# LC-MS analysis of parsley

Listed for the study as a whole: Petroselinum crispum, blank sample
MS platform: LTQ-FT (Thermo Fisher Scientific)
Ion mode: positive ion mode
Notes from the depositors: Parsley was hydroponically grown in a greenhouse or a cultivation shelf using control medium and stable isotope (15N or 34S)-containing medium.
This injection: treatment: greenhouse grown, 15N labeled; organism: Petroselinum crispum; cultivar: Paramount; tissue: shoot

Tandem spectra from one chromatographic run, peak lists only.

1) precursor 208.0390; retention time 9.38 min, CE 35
#mz;Rel. Int.
196.1437;8
190.0781;17
187.1893;18
184.8920;13
166.9082;100
166.0999;6
161.9654;18
152.1876;7
138.0092;6

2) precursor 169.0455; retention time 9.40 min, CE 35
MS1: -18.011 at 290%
#mz;Rel. Int.
145.8121;6
127.8633;100

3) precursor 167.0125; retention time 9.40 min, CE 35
#mz;Rel. Int.
158.0122;33
151.0577;7
149.0626;100
146.1207;82
139.0061;23
135.0237;27
123.0514;9
117.0143;7
116.0584;20
108.9001;16
106.9424;7
81.1040;12

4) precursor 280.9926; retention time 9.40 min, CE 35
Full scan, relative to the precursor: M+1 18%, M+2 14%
#mz;Rel. Int.
265.1106;6
259.8841;13
259.2594;4
241.9113;100
237.1292;4

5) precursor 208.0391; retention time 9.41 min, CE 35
#mz;Rel. Int.
195.9727;6
193.1755;7
190.0591;23
188.9816;6
187.0013;26
184.9129;8
180.1805;8
166.9590;100
161.9031;24
150.9203;11
133.1584;7

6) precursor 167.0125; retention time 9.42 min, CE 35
#mz;Rel. Int.
125.8461;100

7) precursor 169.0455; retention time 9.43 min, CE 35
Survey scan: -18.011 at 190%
#mz;Rel. Int.
145.7657;5
127.9967;100

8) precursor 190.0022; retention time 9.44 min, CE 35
#mz;Rel. Int.
177.9655;9
172.1140;18
171.0855;25
169.0195;42
166.9164;6
162.1237;20
157.0339;10
149.0542;13
148.0511;19
146.9413;42
143.9808;10
143.0162;60
133.0409;8
131.0412;9
130.0000;100
129.0830;11
119.0281;9
106.9950;7
96.1191;6
79.8701;6

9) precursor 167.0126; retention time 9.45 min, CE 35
#mz;Rel. Int.
125.8326;100

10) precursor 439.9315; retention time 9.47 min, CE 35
#mz;Rel. Int.
422.0941;40
420.8998;8
414.6809;5
406.3040;12
404.8394;7
399.0045;62
398.1395;25
395.8163;12
393.8998;100
392.9088;19
386.7904;7
371.9875;15
370.9680;9
369.1456;7
367.0359;8
365.6728;18
361.3026;9
352.8080;18
343.8437;12
342.7428;9
340.0155;8
328.0391;6
327.0522;35
326.2684;100
325.1141;81
324.3817;34
317.9495;6
310.9358;7
310.0836;22
305.3085;6
282.2470;9
240.8312;6
215.1791;9
200.9581;6
198.9894;6
174.8289;5

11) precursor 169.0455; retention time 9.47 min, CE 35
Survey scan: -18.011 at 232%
#mz;Rel. Int.
145.8325;5
127.8924;100

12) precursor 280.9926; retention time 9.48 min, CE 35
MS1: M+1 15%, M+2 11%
#mz;Rel. Int.
265.1714;7
259.8082;14
247.2622;4
241.9007;100
237.1014;7
